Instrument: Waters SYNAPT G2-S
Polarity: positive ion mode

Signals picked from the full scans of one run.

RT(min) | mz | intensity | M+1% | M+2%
3.97 | 516.195 | 4.8e2 | - | -
3.98 | 488.464 | 4.4e2 | - | -
4.00 | 538.116 | 6.2e2 | - | -
4.00 | 522.551 | 4.9e2 | - | -
4.00 | 157.999 | 4.5e2 | - | -
4.00 | 836.170 | 4.2e2 | - | -
4.02 | 688.134 | 7.8e2 | - | -
4.04 | 688.140 | 5.0e2 | - | -
4.04 | 327.349 | 4.2e2 | - | -
4.04 | 460.437 | 5.7e2 | - | -
4.04 | 154.073 | 4.8e2 | - | -
4.04 | 202.162 | 4.7e2 | - | -
4.05 | 327.354 | 5.2e2 | - | -
4.05 | 836.170 | 4.2e2 | - | -
4.11 | 710.142 | 4.7e2 | 51 | -
4.14 | 688.147 | 4.6e2 | - | -
4.16 | 910.177 | 6.3e2 | 28 | -
4.17 | 1129.227 | 6.9e2 | - | -
4.19 | 128.108 | 4.3e2 | - | -
4.19 | 1059.201 | 4.8e2 | - | -
4.21 | 551.582 | 7.0e2 | - | -
4.21 | 332.275 | 6.1e2 | - | -
4.21 | 910.174 | 7.1e2 | - | -
4.21 | 460.434 | 5.1e2 | - | -
4.21 | 327.351 | 5.1e2 | - | -
4.21 | 230.227 | 7.7e2 | - | -
4.21 | 1132.207 | 5.3e2 | - | -
4.21 | 348.292 | 4.9e2 | - | -
4.22 | 96.913 | 4.6e2 | - | -
4.26 | 570.546 | 7.2e2 | - | -
4.26 | 402.373 | 5.8e2 | - | -
4.26 | 332.908 | 4.2e2 | - | -
4.27 | 1058.197 | 6.8e2 | - | -
4.27 | 408.326 | 4.3e2 | - | -
4.28 | 909.183 | 7.8e2 | - | -
4.29 | 874.187 | 4.6e2 | - | -
4.33 | 908.161 | 5.9e2 | - | -
4.33 | 488.466 | 5.0e2 | - | -
4.35 | 688.140 | 6.8e2 | - | -
4.35 | 139.990 | 6.0e2 | - | -
4.36 | 1128.211 | 8.6e2 | - | -
4.36 | 551.580 | 6.4e2 | - | -
4.36 | 503.064 | 5.0e2 | - | -
4.36 | 114.883 | 4.5e2 | - | -
4.36 | 460.440 | 4.8e2 | - | -
4.37 | 762.157 | 4.7e2 | 63 | -
4.37 | 202.162 | 5.3e2 | - | -
4.38 | 613.131 | 5.1e2 | - | -
4.38 | 528.472 | 4.5e2 | - | -
4.38 | 688.131 | 4.4e2 | 61 | -
4.39 | 253.094 | 5.0e2 | - | -
4.42 | 374.309 | 5.1e2 | - | -
4.42 | 128.107 | 5.0e2 | - | -
4.42 | 230.228 | 6.8e2 | - | -
4.42 | 488.467 | 4.8e2 | - | -
4.43 | 285.306 | 6.0e2 | - | -
4.43 | 984.173 | 5.9e2 | - | -
4.43 | 570.552 | 5.7e2 | - | -
4.43 | 542.515 | 5.5e2 | - | -
4.43 | 984.187 | 6.6e2 | - | -
4.44 | 335.311 | 8.6e2 | - | -
4.44 | 332.970 | 4.4e2 | - | -
4.44 | 335.308 | 5.2e2 | - | -
4.44 | 1132.209 | 5.1e2 | - | -
4.48 | 516.195 | 5.2e2 | - | -
4.48 | 240.211 | 7.2e2 | - | -
4.48 | 1058.201 | 5.6e2 | - | -
4.49 | 762.143 | 6.4e2 | - | -
4.50 | 355.039 | 7.8e2 | - | -
4.51 | 346.279 | 5.0e2 | - | -
4.51 | 332.950 | 4.4e2 | - | -
4.55 | 909.249 | 7.7e2 | - | -
4.55 | 281.047 | 6.2e2 | - | -
4.55 | 258.274 | 8.6e2 | - | -
4.55 | 1131.294 | 7.5e2 | - | -
4.55 | 984.253 | 6.5e2 | - | -
4.59 | 460.471 | 6.9e2 | - | -
4.59 | 910.242 | 6.7e2 | - | -
4.59 | 269.093 | 5.1e2 | - | -
4.59 | 355.063 | 6.2e2 | - | -
4.59 | 542.554 | 4.7e2 | - | -
4.60 | 836.219 | 6.6e2 | - | -
4.60 | 269.096 | 4.9e2 | - | -
4.61 | 230.244 | 8.5e2 | - | -
4.61 | 335.336 | 6.7e2 | - | -
4.61 | 154.084 | 4.6e2 | - | -
4.61 | 114.892 | 4.5e2 | - | -
4.61 | 1057.278 | 7.6e2 | - | -
4.61 | 115.956 | 6.6e2 | - | -
4.61 | 112.894 | 5.5e2 | - | -
4.61 | 516.532 | 7.7e2 | - | -
4.61 | 613.169 | 5.1e2 | - | -
4.64 | 551.620 | 5.4e2 | - | -
4.64 | 910.229 | 4.5e2 | - | -
4.64 | 688.190 | 4.3e2 | - | -
4.65 | 341.012 | 4.6e2 | - | -
4.66 | 516.232 | 5.7e2 | - | -
4.66 | 1054.267 | 8.7e2 | - | -
4.66 | 835.214 | 7.9e2 | 79 | -
4.66 | 280.092 | 6.1e2 | - | -
4.68 | 1057.290 | 5.0e2 | - | -
4.70 | 242.280 | 8.1e2 | - | -
4.70 | 1058.278 | 6.1e2 | - | -
4.70 | 355.066 | 4.8e2 | - | -
4.71 | 240.228 | 8.4e2 | - | -
4.71 | 570.586 | 5.6e2 | - | -
4.72 | 348.321 | 8.7e2 | - | -
4.72 | 488.503 | 4.4e2 | - | -
4.77 | 332.961 | 5.4e2 | - | -
4.77 | 332.299 | 4.3e2 | - | -
4.78 | 124.085 | 6.0e2 | - | -
4.78 | 111.090 | 5.4e2 | - | -
4.78 | 752.233 | 5.4e2 | - | -
4.78 | 688.184 | 4.6e2 | - | -
4.78 | 762.200 | 6.9e2 | - | -
4.79 | 460.472 | 5.6e2 | - | -
4.79 | 910.242 | 5.5e2 | - | -
4.79 | 202.177 | 4.9e2 | - | -
4.82 | 984.251 | 4.6e2 | - | -
4.83 | 687.197 | 6.3e2 | 50 | -
4.85 | 388.382 | 4.5e2 | - | -
4.86 | 909.229 | 5.1e2 | - | -
4.87 | 536.157 | 7.6e2 | - | -
4.88 | 1128.300 | 7.6e2 | - | -
4.88 | 687.187 | 7.4e2 | - | -
4.89 | 363.365 | 4.3e2 | - | -
4.93 | 335.337 | 8.0e2 | - | -
4.95 | 982.271 | 7.4e2 | - | -
4.95 | 981.245 | 4.6e2 | - | -
4.95 | 281.047 | 4.7e2 | - | -
4.95 | 128.117 | 4.5e2 | - | -
4.97 | 687.196 | 4.3e2 | - | -
4.97 | 551.622 | 5.4e2 | - | -
5.00 | 1128.279 | 4.5e2 | - | -
5.00 | 949.268 | 4.2e2 | - | -
5.01 | 983.259 | 8.4e2 | - | -
5.02 | 570.588 | 5.8e2 | - | -
5.04 | 332.982 | 4.7e2 | - | -
5.05 | 1129.305 | 6.3e2 | 79 | -
5.05 | 333.039 | 5.3e2 | - | -
5.06 | 335.336 | 7.6e2 | - | -
5.06 | 1057.274 | 6.3e2 | - | -
5.09 | 762.201 | 6.7e2 | - | -
5.09 | 515.227 | 4.9e2 | - | -
5.11 | 285.330 | 8.5e2 | - | -
5.11 | 242.282 | 6.4e2 | - | -
5.12 | 281.045 | 4.4e2 | - | -
5.14 | 140.000 | 6.4e2 | - | -
5.15 | 402.402 | 6.7e2 | - | -
5.15 | 1128.298 | 6.6e2 | 98 | -
5.15 | 269.095 | 4.6e2 | - | -
5.15 | 230.243 | 7.1e2 | - | -
5.15 | 460.471 | 6.3e2 | - | -
5.15 | 1058.272 | 4.4e2 | - | -
5.23 | 908.232 | 8.7e2 | - | -
5.23 | 111.090 | 6.4e2 | - | -
5.26 | 907.233 | 6.3e2 | - | -
5.27 | 1056.289 | 4.8e2 | - | -
5.27 | 983.256 | 7.6e2 | - | -
5.30 | 551.620 | 5.1e2 | - | -
5.30 | 195.119 | 4.3e2 | - | -
5.30 | 286.305 | 4.2e2 | - | -
5.31 | 687.190 | 5.3e2 | - | -
5.31 | 536.158 | 5.2e2 | - | -
5.31 | 327.376 | 4.4e2 | - | -
5.33 | 1128.284 | 5.6e2 | - | -
5.36 | 422.465 | 4.8e2 | - | -
5.37 | 280.094 | 4.7e2 | - | -
5.37 | 1057.285 | 4.4e2 | - | -
5.37 | 909.228 | 4.2e2 | - | -
5.38 | 983.257 | 8.4e2 | - | -
5.38 | 285.329 | 7.6e2 | - | -
5.38 | 355.062 | 5.0e2 | 25 | -
5.38 | 332.971 | 4.9e2 | - | -
5.38 | 551.625 | 4.8e2 | - | -
5.40 | 836.222 | 5.3e2 | - | -
5.41 | 1055.288 | 7.5e2 | - | -
5.45 | 947.272 | 7.3e2 | - | -
5.45 | 873.253 | 7.1e2 | - | -
5.45 | 111.090 | 7.8e2 | - | -
5.45 | 152.116 | 4.7e2 | - | -
5.45 | 150.101 | 4.3e2 | - | -
5.45 | 388.388 | 5.8e2 | - | -
5.47 | 751.209 | 4.6e2 | - | -
5.48 | 1057.275 | 6.0e2 | - | -
5.48 | 333.000 | 4.7e2 | - | -
5.48 | 1054.267 | 8.6e2 | - | -
5.50 | 909.251 | 8.1e2 | - | -
5.50 | 460.466 | 5.7e2 | - | -
5.53 | 570.587 | 6.3e2 | - | -
5.55 | 984.263 | 4.4e2 | - | -
5.56 | 402.403 | 4.5e2 | - | -
5.56 | 285.330 | 7.1e2 | - | -
5.56 | 1128.308 | 5.6e2 | - | -
5.59 | 346.126 | 4.9e2 | - | -
5.60 | 762.201 | 6.6e2 | 32 | -
5.60 | 1131.294 | 6.2e2 | 59 | -
5.60 | 611.175 | 5.7e2 | - | -
5.61 | 910.237 | 5.1e2 | - | -
5.61 | 687.199 | 4.2e2 | - | -
5.61 | 324.146 | 5.6e2 | - | -
5.61 | 402.402 | 4.5e2 | - | -
5.61 | 537.156 | 4.4e2 | - | -
5.62 | 762.207 | 6.2e2 | 54 | -
5.64 | 302.099 | 5.5e2 | - | -
5.64 | 269.095 | 5.5e2 | - | -
5.67 | 111.090 | 5.8e2 | - | -
5.67 | 281.046 | 5.6e2 | - | -
5.70 | 687.188 | 7.1e2 | - | -
5.70 | 1058.276 | 6.4e2 | 27 | -
5.73 | 984.264 | 7.1e2 | 43 | -
5.73 | 422.184 | 4.3e2 | - | -
5.74 | 687.194 | 4.2e2 | - | -
5.76 | 355.064 | 7.1e2 | 34 | -
5.77 | 402.403 | 5.7e2 | - | -
5.77 | 364.131 | 4.6e2 | 40 | -
5.78 | 768.234 | 5.8e2 | - | -
5.78 | 352.208 | 4.4e2 | - | -
5.79 | 687.194 | 6.1e2 | - | -
5.79 | 409.192 | 5.9e2 | 36 | -
5.81 | 836.220 | 7.7e2 | - | -
5.81 | 332.937 | 5.1e2 | - | -
5.81 | 102.090 | 4.7e2 | - | -
5.81 | 1058.283 | 4.4e2 | - | -
5.82 | 710.190 | 7.3e2 | - | -
5.82 | 225.120 | 4.3e2 | - | -
5.84 | 335.335 | 4.9e2 | - | -
5.84 | 536.156 | 4.4e2 | - | -
5.87 | 516.231 | 6.8e2 | - | -
5.87 | 1132.304 | 4.2e2 | - | -
5.91 | 1058.273 | 7.0e2 | - | -
5.94 | 376.351 | 5.7e2 | - | -
5.94 | 102.090 | 5.6e2 | - | -
5.94 | 295.123 | 4.4e2 | - | -
5.95 | 570.588 | 5.4e2 | 27 | -
5.95 | 225.156 | 4.4e2 | - | -
5.95 | 304.079 | 5.7e2 | - | -
5.95 | 768.241 | 4.7e2 | - | -
5.95 | 1132.291 | 6.2e2 | - | -
5.95 | 364.139 | 5.0e2 | - | -
5.96 | 280.091 | 5.6e2 | - | -
5.96 | 769.241 | 4.7e2 | - | -
5.96 | 910.230 | 4.7e2 | - | -
5.98 | 140.000 | 7.7e2 | - | -
5.98 | 166.083 | 4.8e2 | - | -
5.98 | 285.330 | 6.7e2 | - | -
5.98 | 1130.308 | 6.7e2 | - | -
5.98 | 236.088 | 4.2e2 | - | -
5.99 | 768.234 | 6.4e2 | - | -
5.99 | 687.184 | 5.8e2 | 40 | -
5.99 | 198.157 | 4.4e2 | - | -
6.01 | 197.125 | 4.2e2 | - | -
6.02 | 341.176 | 4.8e2 | - | -
6.03 | 1058.277 | 7.4e2 | 60 | -
6.03 | 275.100 | 4.8e2 | - | -
6.05 | 280.114 | 6.5e2 | - | -
6.05 | 984.267 | 5.8e2 | - | -
6.05 | 417.162 | 6.8e2 | 37 | -
6.05 | 338.157 | 5.9e2 | - | -
6.05 | 269.095 | 5.2e2 | - | -
6.05 | 395.187 | 4.5e2 | - | -
6.06 | 516.534 | 5.8e2 | - | -
6.06 | 836.212 | 4.3e2 | - | -
6.06 | 687.190 | 4.3e2 | - | -
6.07 | 140.000 | 7.3e2 | - | -
6.07 | 320.112 | 4.2e2 | - | -
6.08 | 163.073 | 5.2e2 | - | -
6.13 | 124.085 | 4.5e2 | - | -
6.13 | 111.090 | 6.4e2 | - | -
6.13 | 112.085 | 4.9e2 | - | -
6.13 | 351.152 | 4.5e2 | - | -
6.14 | 516.526 | 4.2e2 | - | -
6.15 | 180.101 | 5.1e2 | - | -
6.15 | 429.081 | 5.4e2 | - | -
6.15 | 338.160 | 4.9e2 | - | -
6.16 | 710.194 | 6.3e2 | - | -
6.16 | 762.201 | 5.4e2 | - | -
6.16 | 139.121 | 4.6e2 | - | -
6.17 | 550.627 | 4.5e2 | - | -
6.17 | 307.127 | 4.7e2 | - | -
6.17 | 818.346 | 4.4e2 | - | -
6.19 | 360.141 | 4.5e2 | - | -
6.20 | 762.209 | 6.4e2 | - | -
6.20 | 276.086 | 4.7e2 | - | -
6.21 | 550.618 | 7.5e2 | - | -
6.22 | 121.038 | 4.7e2 | - | -
6.22 | 280.092 | 5.5e2 | - | -
6.22 | 766.255 | 5.1e2 | - | -
6.24 | 1132.289 | 5.4e2 | - | -
6.25 | 332.353 | 6.5e2 | - | -
6.27 | 211.141 | 4.2e2 | - | -
6.28 | 910.236 | 7.4e2 | 58 | -
6.28 | 768.243 | 6.5e2 | - | -
6.28 | 102.090 | 5.4e2 | - | -
6.28 | 271.196 | 4.7e2 | - | -
6.28 | 1057.265 | 4.7e2 | - | -
6.28 | 364.136 | 8.6e2 | - | -
6.28 | 611.174 | 5.9e2 | - | -
6.28 | 687.184 | 4.9e2 | - | -
6.28 | 435.171 | 4.7e2 | - | -
6.29 | 359.118 | 5.9e2 | - | -
6.29 | 488.196 | 4.9e2 | - | -
6.29 | 74.096 | 5.3e2 | - | -
6.29 | 202.177 | 5.0e2 | - | -
6.29 | 303.085 | 4.2e2 | - | -
6.30 | 355.064 | 5.9e2 | - | -
6.30 | 275.090 | 5.4e2 | - | -
6.30 | 285.330 | 6.3e2 | - | -
6.30 | 395.186 | 6.0e2 | - | -
6.30 | 550.623 | 5.3e2 | - | -
6.36 | 150.101 | 6.4e2 | - | -
6.36 | 687.191 | 5.2e2 | - | -
6.36 | 151.095 | 4.2e2 | - | -
6.38 | 551.623 | 4.3e2 | - | -
6.39 | 286.307 | 5.0e2 | - | -
6.40 | 488.197 | 5.0e2 | - | -
6.41 | 910.245 | 8.8e2 | - | -
6.41 | 768.235 | 5.2e2 | 45 | -
6.41 | 275.101 | 4.8e2 | - | -
6.46 | 338.140 | 4.7e2 | - | -
6.46 | 352.209 | 4.4e2 | - | -
6.46 | 233.044 | 4.2e2 | - | -
6.46 | 225.156 | 5.7e2 | - | -
6.46 | 710.195 | 5.6e2 | - | -
6.47 | 355.063 | 5.4e2 | - | -
6.47 | 516.234 | 5.3e2 | - | -
6.47 | 320.111 | 5.3e2 | - | -
6.47 | 409.195 | 6.4e2 | - | -
6.47 | 766.258 | 4.8e2 | - | -
6.47 | 983.245 | 4.8e2 | - | -
6.47 | 1130.313 | 4.7e2 | - | -
6.47 | 343.289 | 4.4e2 | - | -
6.47 | 570.588 | 4.4e2 | - | -
6.50 | 271.197 | 4.4e2 | - | -
6.51 | 195.119 | 6.4e2 | - | -
6.51 | 360.142 | 5.1e2 | - | -
6.51 | 1132.288 | 6.4e2 | 39 | -
6.51 | 338.155 | 6.0e2 | - | -
6.51 | 269.095 | 5.9e2 | - | -
6.51 | 516.532 | 4.4e2 | - | -
6.52 | 529.881 | 7.8e2 | - | -
6.52 | 227.089 | 5.5e2 | - | -
6.52 | 324.151 | 4.7e2 | - | -
6.52 | 153.111 | 4.6e2 | - | -
6.52 | 155.088 | 4.4e2 | - | -
6.52 | 328.116 | 4.3e2 | - | -
6.55 | 432.171 | 5.2e2 | - | -
6.59 | 143.116 | 6.7e2 | - | -
6.59 | 180.100 | 6.3e2 | - | -
6.59 | 285.330 | 6.3e2 | - | -
6.59 | 909.254 | 5.5e2 | - | -
6.59 | 152.117 | 4.8e2 | - | -
6.62 | 155.080 | 4.5e2 | - | -
6.62 | 168.111 | 4.2e2 | - | -
6.63 | 610.176 | 6.4e2 | - | -
6.64 | 100.111 | 4.7e2 | - | -
6.64 | 551.624 | 4.4e2 | - | -
6.64 | 836.224 | 7.3e2 | 51 | -
6.64 | 192.122 | 5.7e2 | - | -
6.64 | 570.584 | 5.6e2 | - | -
6.64 | 395.188 | 5.5e2 | - | -
6.64 | 390.163 | 4.7e2 | - | -
6.64 | 270.137 | 4.7e2 | - | -
6.64 | 183.081 | 4.4e2 | - | -
6.64 | 177.110 | 4.3e2 | - | -
6.64 | 910.239 | 7.3e2 | - | -
6.64 | 355.064 | 6.1e2 | - | -
6.64 | 312.224 | 5.5e2 | - | -
6.64 | 303.086 | 5.0e2 | - | -
6.64 | 409.193 | 4.7e2 | - | -
6.64 | 687.189 | 4.3e2 | - | -
6.65 | 412.215 | 5.8e2 | - | -
6.66 | 686.195 | 7.0e2 | - | -
6.66 | 275.103 | 4.5e2 | - | -
6.68 | 762.200 | 4.6e2 | 50 | -
6.68 | 271.198 | 4.7e2 | - | -
6.68 | 439.209 | 4.3e2 | - | -
6.68 | 256.960 | 4.3e2 | - | -
6.68 | 388.387 | 6.7e2 | - | -
6.68 | 378.161 | 5.7e2 | - | -
6.68 | 818.349 | 4.6e2 | - | -
6.68 | 374.335 | 4.5e2 | - | -
6.69 | 911.243 | 5.3e2 | - | -
6.69 | 338.157 | 6.5e2 | 31 | -
6.69 | 910.252 | 5.3e2 | - | -
6.69 | 225.121 | 4.5e2 | - | -
6.70 | 417.161 | 8.0e2 | - | -
6.70 | 391.147 | 5.2e2 | - | -
6.70 | 155.088 | 4.3e2 | - | -
6.71 | 164.126 | 5.3e2 | - | -
6.73 | 128.070 | 5.4e2 | - | -
6.74 | 983.270 | 8.0e2 | - | -
6.74 | 1130.283 | 5.2e2 | - | -
6.74 | 364.131 | 4.3e2 | - | -
6.74 | 303.087 | 4.8e2 | - | -
6.75 | 307.122 | 7.1e2 | - | -
6.75 | 355.066 | 4.5e2 | - | -
6.75 | 390.160 | 4.2e2 | - | -
6.76 | 333.161 | 4.4e2 | - | -
6.76 | 324.142 | 8.6e2 | - | -
